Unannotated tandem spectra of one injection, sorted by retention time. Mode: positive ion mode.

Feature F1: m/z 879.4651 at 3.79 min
strong (>30%): 260.1917 277.1532 740.8839 740.8998 741.3807 877.4160 879.4639
medium (5-30%): 257.1124 421.1920 456.2725 458.3938 488.1250 515.3414 530.3590 607.3436 614.3397 691.0269 709.3895 741.8947 767.8378 871.4897 877.4734

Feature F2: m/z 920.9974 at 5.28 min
strong (>30%): 217.1611 225.1275 244.1675 260.1083 284.1924 285.1978 359.1406 369.2927 390.2202 397.2869 407.2318 431.2722 493.2253 512.2640 512.2954 513.3049 524.2618 596.5231 722.8442 738.5127 828.4415 921.0016

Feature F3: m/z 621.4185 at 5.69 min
strong (>30%): 621.4174
medium (5-30%): 81.0296 117.0902 133.0827 142.9486 207.0860 213.1194 320.1364 340.2427 345.1074 348.1533 370.1512 376.1838 403.2531 417.1992 467.2588 475.2592 506.7896 515.2601 539.2956 539.5403 561.2999

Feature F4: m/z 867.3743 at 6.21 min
strong (>30%): 453.1685
medium (5-30%): 437.1942 454.1740 455.1669
weak (<5%): 438.1942

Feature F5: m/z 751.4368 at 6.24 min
strong (>30%): 437.1928 438.1971
medium (5-30%): 111.0442 120.0861 130.0502 135.0852 176.0596 187.0888 207.9307 227.0577 257.1314 259.0843 327.1167 328.1566 368.8520 391.2092 411.1996 411.2480 437.2651 453.1716 549.2010 609.9230

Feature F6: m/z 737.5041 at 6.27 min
strong (>30%): 737.5031
medium (5-30%): 86.0972 91.0564 129.1022 149.1382 168.0658 184.0724 193.0855 229.1175 258.0761 265.1138 284.3495 355.2029 369.1808 401.2203 437.2039 453.1151 497.2278 574.9460 577.4845 699.2853 713.4675

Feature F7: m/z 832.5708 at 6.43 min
strong (>30%): 299.2565 437.1941 440.2746
medium (5-30%): 92.8902 210.1122 214.1190 286.2766 300.2626 357.2835 359.2038 403.7884 415.2771 422.2733 436.2600 437.2599 438.1950 438.3542 439.1914 441.2828 442.2826 516.3201 524.2971

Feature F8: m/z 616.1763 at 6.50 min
strong (>30%): 557.1639 616.1751
medium (5-30%): 161.1266 184.0775 210.0803 282.2831 283.2860 295.1700 303.2053 338.1062 341.2261 356.1472 374.0470 398.2827 457.2384 478.4498 489.1751 498.2118 518.2968 520.2809 558.2111 613.9947

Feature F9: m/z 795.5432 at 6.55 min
strong (>30%): 795.5449
medium (5-30%): 104.1073 120.0848 145.1044 161.0736 164.9363 184.0668 198.9771 232.1057 316.1795 323.2740 379.2591 392.7758 455.1225 462.7794 480.0644 499.2507 510.0887 537.3954 558.7457 566.3174 650.3365

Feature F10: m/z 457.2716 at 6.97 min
strong (>30%): 417.2374
medium (5-30%): 88.1119 103.0775 140.0676 168.0656 176.9926 177.1661 185.1282 203.1770 205.1055 266.2852 290.9401 309.9680 331.2571 337.2705 365.0062 396.4599 407.3029 407.7443 418.2394 428.2874 455.3108

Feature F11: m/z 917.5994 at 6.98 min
strong (>30%): 339.2879 438.2940 460.2805 480.3103 482.2624 482.3580 483.2678 483.3622
medium (5-30%): 104.1096 284.2955 325.9349 364.2584 395.2457 438.3798 439.3219 461.1941 462.2961 465.4601 481.3462 484.3552 544.3317 545.3459

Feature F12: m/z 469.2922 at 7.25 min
strong (>30%): 98.9839 155.0112
medium (5-30%): 80.9742 84.0837 123.1242 125.0046 128.0427 134.9859 135.0898 152.9958 156.0140 167.0132 173.0210 191.1015 203.1090 231.1104 235.1653 251.0603 287.1415 331.1558 377.1405 419.1341

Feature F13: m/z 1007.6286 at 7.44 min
strong (>30%): 482.3268 526.2907
medium (5-30%): 216.0607 341.3064 464.3140 465.2334 466.2845 482.0094 483.3281 484.3276 490.3239 495.3414 504.3022 508.3094 517.2844 521.2886 524.3687 525.3759 526.3455 527.2933 534.0466 597.9581

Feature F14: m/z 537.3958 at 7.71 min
strong (>30%): 537.3977
medium (5-30%): 87.0443 131.0670 145.0920 156.0083 173.9695 176.9898 184.0727 196.1668 201.0863 207.1152 209.1312 223.1098 236.9895 242.2946 263.1726 269.2310 295.1982 322.2143 355.3216 485.2495 497.1888

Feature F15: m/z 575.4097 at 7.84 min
strong (>30%): 184.0735 313.2754 575.4125
medium (5-30%): 86.0951 98.9874 104.1051 105.0707 110.1117 127.1465 131.0788 173.8454 229.0655 245.0488 247.1162 265.0434 277.1411 281.1297 321.2357 338.2795 424.8337 482.2129 538.3393

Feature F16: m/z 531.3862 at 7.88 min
strong (>30%): 115.0220 531.3898
medium (5-30%): 60.9205 89.0057 105.8793 136.9282 143.0159 143.0381 144.0196 170.9928 173.0943 241.0855 262.1441 269.0443 281.1336 315.1481 327.1958 329.2486 343.1566 393.0239 472.2608 528.3373

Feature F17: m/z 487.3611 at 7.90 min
strong (>30%): 487.3608
medium (5-30%): 99.0035 120.9678 137.0632 164.9287 175.1430 178.1495 181.0907 227.1057 233.0910 237.8649 272.1804 283.0368 294.0305 307.2617 343.2119 355.9447 406.7576 419.1709 445.2630 452.8311 457.8704

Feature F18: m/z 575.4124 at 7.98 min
strong (>30%): 313.2744 575.4133
medium (5-30%): 115.0366 121.1035 133.0874 146.0856 161.0486 169.0697 185.0824 195.0710 207.9912 235.1992 246.9484 251.0323 265.0353 288.1297 291.2220 307.1784 433.2341 437.2282 453.2378 461.2032

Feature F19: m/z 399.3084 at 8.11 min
strong (>30%): 399.3069
medium (5-30%): 93.0741 105.0679 107.0885 109.0402 140.0816 147.1153 158.9887 159.0790 163.1435 175.0059 175.1453 176.1517 187.1457 188.1069 190.1627 285.1030 296.2994 307.0557 317.1234 363.3517 397.2324

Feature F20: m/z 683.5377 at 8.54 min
strong (>30%): 353.2648
medium (5-30%): 86.0951 190.0859 215.0387 246.8665 249.1486 265.2458 295.1285 324.7692 342.1847 351.1189 351.2505 354.1836 357.2316 370.2462 422.2199 427.2425 485.3568 538.3712 599.3934 626.3149 663.4135

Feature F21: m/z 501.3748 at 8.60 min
strong (>30%): 501.3746
medium (5-30%): 99.0469 128.0696 145.1042 161.0634 190.9915 193.0454 239.0587 263.2329 266.1663 343.3000 431.3532 456.3866
weak (<5%): 121.0660 137.1282 195.0956 203.0578 218.1251 225.1445 317.1483 368.8555 485.2827

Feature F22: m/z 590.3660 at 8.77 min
strong (>30%): 234.1470 590.3650
medium (5-30%): 145.0899 184.0734 204.1443 205.0855 207.1337 223.0937 252.1639 260.1332 280.1567 281.1582 289.1491 296.1440 326.2364 338.3386 418.2353 526.0231 530.3450 587.5491 588.3617 588.4150

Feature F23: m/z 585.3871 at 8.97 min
strong (>30%): 421.2543
medium (5-30%): 158.9512 167.9779 195.0624 207.1345 215.1467 235.1165 235.1988 241.1440 260.1171 278.1395 281.1489 284.2707 291.1927 335.1897 350.2369 421.3042 435.2553 468.3076 469.3233 583.3769 585.3847

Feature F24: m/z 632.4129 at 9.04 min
strong (>30%): 632.4111
medium (5-30%): 249.0707 253.1056 265.0484 308.1501 315.1942 348.1421 349.1444 367.3199 382.8252 460.2633 460.3468 469.2635 488.2744 520.2861 521.2894 572.3890 573.3889 574.3903 576.3881 629.4087 630.3943

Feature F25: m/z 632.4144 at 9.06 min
strong (>30%): 460.2643 632.4146
medium (5-30%): 145.0852 164.1076 251.0874 339.0802 350.2930 362.1520 367.3220 389.7598 402.2588 460.3054 464.2386 487.2816 520.2866 521.2872 572.3909 573.3978 576.3844 629.4222 630.3220 630.5071

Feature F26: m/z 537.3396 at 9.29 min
strong (>30%): 236.1273 254.1374 535.3257 537.3353
medium (5-30%): 99.0490 130.9927 140.0582 142.0342 147.1180 151.0792 165.0512 167.0633 169.0928 193.0521 208.1372 213.0730 242.0836 282.2755 297.0582 301.2907 313.1259 425.2206

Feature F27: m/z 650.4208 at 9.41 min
strong (>30%): 344.1749 568.4199 590.3966 650.4228
medium (5-30%): 200.0831 223.0970 226.0759 239.9260 260.2034 281.1699 284.1453 304.1548 311.9972 365.2145 391.1890 415.2600 456.2943 457.3083 478.2755 566.6003 591.4094 604.3970

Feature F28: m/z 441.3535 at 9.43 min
strong (>30%): 441.3539
medium (5-30%): 98.9855 110.0931 123.1374 125.0273 157.1120 184.8928 185.0387 193.1016 195.0429 227.1054 240.2681 246.9322 281.1067 323.2593 328.2078 329.2050 385.2750 399.2407 439.3507 439.4164 439.5039

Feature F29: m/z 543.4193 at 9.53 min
strong (>30%): 183.0670 258.1337 543.4213
medium (5-30%): 97.1039 107.0855 137.0585 138.0540 139.0758 145.0995 156.0674 163.0753 185.0863 207.0945 233.0363 256.2632 295.1938 370.2570 393.7650 482.3806 500.0102 522.5255 541.5320

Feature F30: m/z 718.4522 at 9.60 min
strong (>30%): 184.0744 718.4611
medium (5-30%): 85.0181 108.0838 112.0839 117.0669 117.0923 157.1027 178.1262 251.1317 288.1584 292.1503 302.0132 310.2455 313.2640 339.2472 487.3143 565.3829 577.5255 579.5129 654.4945 716.4236

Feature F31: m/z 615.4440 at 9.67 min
strong (>30%): 615.4463
medium (5-30%): 87.0440 109.1005 133.0849 138.0539 177.0210 186.9773 201.1674 247.0292 249.8805 261.1815 264.2693 281.1803 328.9203 330.2411 351.1528 357.0743 460.5197 471.2903 531.3361 589.3913 613.4380

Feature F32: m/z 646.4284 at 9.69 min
strong (>30%): 646.4261
medium (5-30%): 146.8599 195.1338 207.1431 234.1485 235.1411 241.1058 262.1476 278.1318 280.1542 283.1184 302.1324 474.2851 534.3025 586.4088 587.4166 589.3813 590.3682 644.4123
weak (<5%): 154.0894 391.2097 590.4148

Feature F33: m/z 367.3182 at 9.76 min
strong (>30%): 81.0224 123.0844 324.3268 324.3966
medium (5-30%): 100.1120 149.1257 163.1132 166.1637 177.1609 183.1910 201.1671 258.8744 265.1908 279.2698 280.2373 305.2087 307.1740 323.1698 324.2033 325.3227 349.3177 365.3626

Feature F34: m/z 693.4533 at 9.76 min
strong (>30%): 691.4505 693.4531
medium (5-30%): 161.0910 170.1021 175.0664 193.0739 194.1249 211.0959 259.1687 267.2471 299.0688 308.1608 308.2306 357.2744 364.1971 437.2117 454.2104 506.3458 623.4923 662.5432 690.5356 691.5060

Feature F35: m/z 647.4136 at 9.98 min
strong (>30%): 645.4442 647.4089
medium (5-30%): 95.0849 99.0427 166.1174 171.0964 235.1648 263.1193 263.1454 281.1404 283.1062 324.1422 360.1829 395.1380 405.3504 527.3906 535.2651 567.4327 587.3774 600.5759 609.4895 645.8965

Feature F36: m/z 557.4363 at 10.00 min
strong (>30%): 557.4357
medium (5-30%): 87.0440 106.0736 167.0671 184.9225 184.9846 195.0733 234.1237 235.1346 237.1262 242.2812 265.2783 277.2439 334.1283 357.1416 386.2225 421.3300 446.2458 498.3664 503.3828 524.8471 554.3555

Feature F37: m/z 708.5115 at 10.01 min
strong (>30%): 184.0735 495.2648 551.3275 552.3313 607.3938 608.3972 663.4528
medium (5-30%): 109.1026 125.0041 340.1255 439.2006 440.2048 496.2668 524.5564 553.3583 607.4964 609.3834 609.4203 664.4636 665.4678 666.4465 706.3959

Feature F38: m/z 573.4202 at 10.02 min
strong (>30%): 573.4239
medium (5-30%): 149.0993 177.0875 192.1004 203.1289 211.1016 247.1048 248.0916 248.1308 283.1237 297.1336 327.3074 331.2339 358.7818 359.2321 400.2477 401.2537 460.2663 461.2978 462.3062 512.3738 541.3936

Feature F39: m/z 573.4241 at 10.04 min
strong (>30%): 461.3013 573.4213
medium (5-30%): 132.0985 170.0584 170.8084 171.1151 177.0875 199.1511 219.1071 223.1271 247.1086 248.1189 288.1302 317.0639 331.1524 331.2373 340.2209 360.2135 463.2971 486.4621 542.1248 571.4261

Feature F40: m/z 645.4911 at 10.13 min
strong (>30%): 645.4874
medium (5-30%): 117.0966 134.9812 141.1448 158.1078 161.0761 164.9234 165.0934 235.1318 235.1805 273.0959 276.0803 286.1351 315.1930 347.2042 421.2365 477.3414 574.5209 587.4020 588.3396 606.9955 643.4977

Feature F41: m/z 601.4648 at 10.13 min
strong (>30%): 601.4647
medium (5-30%): 87.0459 123.0382 133.0872 151.0742 164.0057 172.0315 177.9823 205.1225 229.0118 241.0638 281.2302 339.1398 377.2678 393.3351 433.3787 447.3484 531.7237 545.4340 599.2967 599.4913 599.5427

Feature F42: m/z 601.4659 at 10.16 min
strong (>30%): 601.4671
medium (5-30%): 229.2108 282.9034 293.2202 341.3111 410.7650 544.2379
weak (<5%): 151.1478 181.9748 253.2103 297.1375 303.0708 307.2516 388.1061 413.9540 415.2279 421.2641 475.4594 510.5923 553.3231 580.7856 599.4840

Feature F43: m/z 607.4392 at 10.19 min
strong (>30%): 276.1595 322.1655
medium (5-30%): 141.0906 178.8694 184.9796 191.1365 192.0608 207.1291 208.1316 209.9854 217.1245 250.2517 295.1190 304.1541 323.1706 388.2870 416.2703 434.2856 434.3664 435.2920 546.4156 607.4390

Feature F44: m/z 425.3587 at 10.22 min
strong (>30%): 425.3582
medium (5-30%): 295.1113
weak (<5%): 86.0582 89.0584 121.0659 132.0867 152.1215 158.1026 159.0789 230.2435 235.0918 279.1468 324.3321 349.2848 365.1004 381.2585 381.6700 382.4549 391.1888 397.9567 423.2556 423.8387

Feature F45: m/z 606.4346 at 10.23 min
strong (>30%): 276.1577 322.1641 323.1664 434.2867
medium (5-30%): 190.1242 217.1225 235.1379 253.1461 262.1385 263.1302 277.1615 304.1524 324.1713 546.4077 547.4202 604.4098 606.4410
weak (<5%): 192.0642 232.1342 258.1495 280.1541 435.2971

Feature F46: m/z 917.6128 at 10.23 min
strong (>30%): 415.1729 471.2362 527.2979 581.2369 637.3007 693.3614
medium (5-30%): 472.2412 528.3026 563.2276 564.2300 582.2422 583.2446 583.3698 619.2833 620.3040 638.3069 675.3539 676.3549 694.3683 731.4146 732.4200 749.4274

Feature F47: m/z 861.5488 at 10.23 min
strong (>30%): 415.1743 471.2368 527.2993 581.2358
medium (5-30%): 416.1769 417.1997 433.1822 472.2366 528.3036 529.3077 563.2238 564.2298 582.2476 619.2910 620.2953 637.3023 638.3000 675.3668 677.3777 693.3574 731.4139 861.5519

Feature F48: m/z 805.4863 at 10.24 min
strong (>30%): 184.0757 415.1743 471.2362 527.2980 528.3002
medium (5-30%): 87.0439 144.1152 186.1163 416.1803 417.1831 472.2431 529.3036 534.2745 563.2293 581.2320 582.2346 619.2928 620.2979 675.3536 731.4327 800.2175 803.5358

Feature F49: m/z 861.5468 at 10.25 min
strong (>30%): 415.1727 416.1774 471.2290 472.2487 527.2983 528.3068 563.2297 581.2356 619.2873 637.2997 694.3859 859.5409 861.5514
medium (5-30%): 233.1752 291.7026 394.7032 415.2431 584.3640 605.0803 675.3460 676.3430 787.4838

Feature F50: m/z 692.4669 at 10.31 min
strong (>30%): 123.9484 145.0876 192.9885 222.1541 242.2846 251.0937 255.1462 269.1052 307.1675 333.9688 390.2623 576.3405 629.4538 631.4191 632.4497 688.4811 689.3868 689.4709 690.4715 692.4631
medium (5-30%): 252.1134 578.3488

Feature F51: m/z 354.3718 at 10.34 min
strong (>30%): 284.2924 285.3005 354.3703
medium (5-30%): 79.0625 89.0771 93.0740 111.1131 123.0798 123.1151 139.1067 149.0988 158.1536 212.9738 213.1333 254.1464 282.2807 286.0538 296.2939 298.3024 307.1667 311.3020 314.3256

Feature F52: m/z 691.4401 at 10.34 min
strong (>30%): 688.4743 689.4773 691.4388
medium (5-30%): 132.9960 189.1605 251.0926 269.1051 297.9523 325.1624 334.1643 450.2842 517.3301 579.3191 579.3755 628.4598 629.4534 631.4233 633.4437 655.4597 687.2676 687.4437 688.5724

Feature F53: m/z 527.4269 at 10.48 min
strong (>30%): 527.4279
medium (5-30%): 82.9882 101.0572 102.9725 111.0798 125.0774 158.9639 190.9917 242.7768 259.1467 303.8321 355.9296 358.1532 362.1066 363.2802 389.1439 389.3753 457.2452 460.3535 461.4545 525.2984 525.4399

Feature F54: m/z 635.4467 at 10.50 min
strong (>30%): 633.4332 635.4474
medium (5-30%): 147.0817 154.0845 177.1136 182.9653 200.1255 261.1024 267.0883 296.3322 409.1986 411.1988 467.8432 477.3188 504.9073 521.3055 522.3156 523.3202 524.3249 567.4152 588.3301 632.4097

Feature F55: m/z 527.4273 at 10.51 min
strong (>30%): 527.4263
medium (5-30%): 113.0009 148.9907 150.1326 184.8875 226.9768 245.1302 250.0314 268.2754 275.2783 329.1692 373.3092 434.4016 447.3990 458.2787 481.3193 485.2567 486.3039 514.3895 525.2712 525.3632 525.5081

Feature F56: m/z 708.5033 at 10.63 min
strong (>30%): 60.9687 157.1223 184.0697 207.8794 235.1565 324.1505 663.4658 664.4437 705.5078 706.4899 706.6021 708.5117
medium (5-30%): 100.0825 121.0619 206.1376 273.2114 291.2525 292.1488 301.8986 345.0339 550.9733 594.3830

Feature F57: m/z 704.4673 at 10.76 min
strong (>30%): 157.1221 184.0696 371.1701 701.5090 702.5134 704.4676
medium (5-30%): 99.0826 142.0437 186.1275 205.1055 206.1402 206.8744 233.1183 264.1790 265.1815 273.2176 282.9765 432.2210 453.0468 463.3995 663.4539 702.6038

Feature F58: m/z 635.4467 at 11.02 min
strong (>30%): 633.4326 635.4457
medium (5-30%): 102.0745 184.8895 216.1035 240.1904 257.1400 303.1383 313.2689 388.3390 429.2758 434.3213 460.8851 507.5577 509.3102 521.3005 522.3031 523.3344 597.4372 632.4074 632.4648 632.5084

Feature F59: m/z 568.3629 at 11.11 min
strong (>30%): 172.0801 310.2549 310.3125 327.3328 409.3260 568.3630
medium (5-30%): 185.0210 199.1127 282.2814 309.3269 311.2552 311.3108 313.1041 324.1161 331.1188 332.1183 333.1083 355.2643 410.3328 411.3277 436.3378 522.3739

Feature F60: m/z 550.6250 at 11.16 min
strong (>30%): 550.6277
medium (5-30%): 107.9675 131.0242 146.9681 162.0358 176.0671 197.0772 229.0233 263.0132 283.3504 298.3475 313.1735 380.3661 381.1573 385.2120 411.1865 424.2806 483.2697 483.3571 484.3365 489.3761 489.9524

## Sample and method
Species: Mus musculus
MS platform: maXis
Study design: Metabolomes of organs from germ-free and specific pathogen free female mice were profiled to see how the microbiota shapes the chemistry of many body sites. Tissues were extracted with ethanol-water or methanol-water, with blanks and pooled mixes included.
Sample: extract: methanol-water (1:1); sex: female; method: extraction methanol-water (1:1); C18 positive ESI; genotype: specific pathogen free; health: healthy
Study: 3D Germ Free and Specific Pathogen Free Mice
